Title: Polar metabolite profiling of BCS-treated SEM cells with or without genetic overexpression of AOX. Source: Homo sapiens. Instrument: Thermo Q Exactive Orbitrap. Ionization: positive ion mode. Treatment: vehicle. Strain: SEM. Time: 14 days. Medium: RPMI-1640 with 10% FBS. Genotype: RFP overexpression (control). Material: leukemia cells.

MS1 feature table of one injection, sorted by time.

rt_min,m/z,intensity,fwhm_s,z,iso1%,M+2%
6.01,231.097,5.5e5,27,1,14,-
6.01,280.135,2.7e5,84,-,-,-
6.01,206.065,2.0e5,31,-,-,-
6.01,516.036,2.0e5,24,-,-,-
6.01,133.099,1.4e5,16,-,-,-
6.01,185.164,1.1e5,37,-,-,-
6.01,261.155,1.1e5,12,-,-,-
6.01,363.170,1.1e5,63,-,-,-
6.01,191.127,1.1e5,46,-,-,-
6.01,410.071,1.1e5,18,-,-,-
6.01,304.149,1.0e5,12,-,-,-
6.01,269.210,9.9e4,56,-,-,-
6.01,256.175,9.4e4,151,-,-,-
6.01,214.180,8.6e4,65,-,-,-
6.01,852.878,8.2e4,19,-,-,-
6.01,198.148,8.2e4,40,-,-,-
6.01,304.247,7.6e4,168,-,-,-
6.01,268.172,7.4e4,10,-,-,-
6.01,450.931,7.4e4,15,-,-,-
6.01,137.112,7.3e4,12,-,-,-
6.01,235.153,7.2e4,154,-,-,-
6.01,115.075,6.8e4,67,-,-,-
6.01,252.996,6.8e4,60,-,-,-
6.01,356.153,6.5e4,10,-,-,-
6.01,323.143,6.3e4,13,-,-,-
6.01,123.040,6.2e4,43,-,-,-
6.01,242.087,6.2e4,16,-,-,-
6.01,358.366,6.1e4,68,-,-,-
6.01,207.159,5.9e4,103,-,-,-
6.01,186.148,5.8e4,31,-,-,-
6.01,211.132,4.9e4,46,-,-,-
6.01,216.195,4.9e4,19,-,-,-
6.01,685.195,4.8e4,25,-,-,-
6.01,75.055,4.6e4,16,-,-,-
6.01,123.117,4.5e4,73,-,-,-
6.01,87.104,4.4e4,19,-,-,-
6.04,192.050,3.1e5,31,-,-,-
6.04,630.043,2.9e5,40,-,-,-
6.04,91.107,1.8e5,19,-,-,-
6.04,370.231,1.5e5,18,-,-,-
6.04,138.122,1.5e5,16,-,-,-
6.04,194.084,1.5e5,37,-,-,-
6.04,293.195,9.9e4,106,-,-,-
6.04,391.001,8.5e4,38,-,-,-
6.04,517.419,7.6e4,10,-,-,-
6.04,297.133,7.3e4,53,-,-,-
6.04,203.081,6.5e4,51,-,-,-
6.04,272.185,6.0e4,34,-,-,-
6.04,228.122,5.7e4,70,-,-,-
6.04,344.226,5.5e4,43,-,-,-
6.04,157.086,5.2e4,22,-,-,-
6.04,251.200,4.9e4,7,-,-,-
6.04,166.097,4.8e4,16,-,-,-
6.04,103.131,4.5e4,9,-,-,-
6.04,233.914,4.5e4,19,-,-,-
6.04,156.029,4.2e4,18,-,-,-
6.06,320.076,1.7e5,25,-,-,-
6.06,193.158,7.8e4,81,-,-,-
6.06,415.027,7.3e4,10,-,-,-
6.06,279.179,7.2e4,91,-,-,-
6.06,346.147,7.1e4,12,-,-,-
6.06,312.114,7.0e4,67,-,-,-
6.06,193.133,6.7e4,68,-,-,-
6.06,180.145,6.3e4,16,-,-,-
6.06,336.325,6.1e4,41,-,-,-
6.06,270.102,5.8e4,77,-,-,-
6.06,195.137,5.7e4,27,-,-,-
6.06,295.056,4.6e4,9,-,-,-
6.06,71.085,4.5e4,19,-,-,-
6.09,132.108,1.9e5,10,-,-,-
6.09,132.097,1.8e5,7,-,-,-
6.09,131.081,1.7e5,34,-,-,-
6.09,139.049,7.3e4,50,-,-,-
6.09,166.071,7.3e4,31,-,-,-
6.09,267.195,6.9e4,21,-,-,-
6.09,147.091,6.5e4,37,-,-,-
6.09,281.139,5.6e4,36,-,-,-
6.09,319.080,4.7e4,18,-,-,-
6.11,155.054,1.4e5,15,-,-,-
6.11,157.169,1.4e5,43,-,-,-
6.11,294.081,1.3e5,16,-,-,-
6.11,124.039,1.2e5,109,-,-,-
6.11,90.066,1.1e5,13,-,-,-
6.11,74.086,1.1e5,16,-,-,-
6.11,377.248,9.4e4,16,-,-,-
6.11,274.273,7.1e4,70,-,-,-
6.11,384.293,6.8e4,79,-,-,-
6.11,631.046,6.7e4,37,-,-,-
6.11,96.044,6.6e4,53,-,-,-
6.11,403.303,5.6e4,46,-,-,-
6.11,87.044,5.1e4,27,-,-,-
6.11,112.075,5.0e4,46,-,-,-
6.11,230.138,4.9e4,16,-,-,-
6.14,172.096,8.1e4,91,-,-,-
6.14,73.065,6.9e4,160,-,-,-
6.14,328.010,6.6e4,128,-,-,-
6.14,227.138,6.0e4,37,-,-,-
6.14,782.952,5.8e4,49,-,-,-
6.14,247.042,5.2e4,30,-,-,-
6.14,433.036,4.5e4,15,-,-,-
